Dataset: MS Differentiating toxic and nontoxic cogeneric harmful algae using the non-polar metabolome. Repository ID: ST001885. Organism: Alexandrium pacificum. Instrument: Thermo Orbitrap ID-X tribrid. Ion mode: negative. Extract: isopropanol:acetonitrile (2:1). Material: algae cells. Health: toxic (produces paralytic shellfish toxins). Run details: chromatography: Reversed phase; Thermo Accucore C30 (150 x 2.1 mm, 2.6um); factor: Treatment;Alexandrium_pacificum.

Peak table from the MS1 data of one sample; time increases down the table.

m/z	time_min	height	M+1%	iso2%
779.677	4.30	9.1e4	-	-
227.181	4.30	9.1e4	-	-
1364.008	4.31	2.2e5	86	52
760.522	4.31	2.1e5	-	-
777.589	4.31	1.8e5	-	-
875.529	4.31	1.1e5	-	-
770.434	4.32	2.1e5	-	-
1480.076	4.32	1.1e5	86	-
195.811	4.33	4.2e5	-	-
714.508	4.33	2.8e5	50	-
830.592	4.33	2.7e5	47	-
199.805	4.33	2.3e5	-	-
153.868	4.33	1.2e5	-	-
1322.072	4.33	1.0e5	-	-
197.808	4.34	5.4e5	-	-
806.484	4.34	2.8e5	48	17
467.448	4.34	2.6e5	38	-
1272.018	4.34	1.4e5	86	-
690.648	4.34	9.5e4	-	-
745.672	4.34	8.9e4	-	-
951.636	4.34	8.8e4	-	-
663.593	4.35	3.8e5	-	-
530.431	4.35	2.8e5	-	-
521.470	4.35	2.8e5	33	-
173.436	4.35	1.7e5	-	-
358.994	4.35	1.2e5	-	-
874.471	4.35	1.1e5	-	-
714.531	4.35	1.0e5	-	-
872.626	4.35	1.0e5	-	-
463.022	4.35	9.2e4	-	-
481.463	4.36	3.8e5	34	-
170.833	4.36	3.6e5	-	-
172.830	4.36	2.5e5	-	-
168.836	4.36	2.2e5	-	-
702.531	4.36	1.7e5	-	-
1241.933	4.36	1.3e5	100	-
550.494	4.36	1.3e5	-	-
600.499	4.36	1.2e5	-	-
823.558	4.36	1.1e5	-	-
155.865	4.36	1.1e5	-	-
714.494	4.36	1.0e5	-	-
172.832	4.36	9.4e4	-	-
174.828	4.36	9.0e4	-	-
555.456	4.36	8.8e4	-	-
606.554	4.36	8.6e4	-	-
749.473	4.37	3.3e5	61	-
611.453	4.37	3.0e5	34	-
483.454	4.37	2.6e5	37	-
689.645	4.37	1.6e5	-	-
651.532	4.37	1.4e5	-	-
675.593	4.37	1.2e5	-	-
1525.007	4.37	1.2e5	52	-
692.664	4.37	1.1e5	-	-
1195.961	4.37	9.7e4	-	-
283.001	4.37	9.6e4	-	-
1666.961	4.37	8.6e4	-	-
1498.006	4.38	2.4e5	102	61
869.500	4.38	1.7e5	77	-
949.620	4.38	1.5e5	-	-
732.563	4.38	1.0e5	-	-
999.534	4.38	1.0e5	57	-
933.539	4.38	9.9e4	-	-
1239.919	4.38	9.6e4	-	-
679.615	4.38	8.7e4	-	-
829.507	4.38	8.6e4	-	-
255.233	4.39	2.2e5	-	-
774.495	4.39	1.8e5	69	-
1409.033	4.39	1.1e5	93	-
703.515	4.39	1.0e5	-	-
705.531	4.40	2.8e5	63	-
721.503	4.40	2.4e5	-	-
764.511	4.40	2.2e5	40	-
1260.017	4.40	1.8e5	77	42
719.452	4.40	1.6e5	58	-
743.557	4.40	1.4e5	39	-
821.534	4.40	1.3e5	59	-
987.523	4.40	1.1e5	-	-
1524.005	4.40	1.0e5	-	-
479.448	4.41	3.2e5	-	-
589.496	4.41	2.9e5	-	-
1566.967	4.41	9.2e4	-	-
1099.664	4.42	2.5e5	58	-
1355.000	4.42	2.0e5	71	54
845.596	4.42	1.0e5	-	-
728.547	4.42	9.4e4	-	-
1347.959	4.42	2.4e5	99	44
772.522	4.42	2.3e5	50	-
1286.032	4.42	1.7e5	93	42
659.505	4.42	1.7e5	-	-
1204.953	4.42	1.6e5	-	-
614.496	4.42	1.5e5	-	-
734.499	4.42	1.3e5	-	-
851.673	4.42	1.2e5	-	-
1374.962	4.42	1.2e5	-	-
722.506	4.42	1.2e5	-	-
784.496	4.42	1.0e5	-	-
807.672	4.42	9.3e4	-	-
766.505	4.42	8.9e4	-	-
1118.934	4.43	2.7e5	82	44
367.264	4.43	2.4e5	-	-
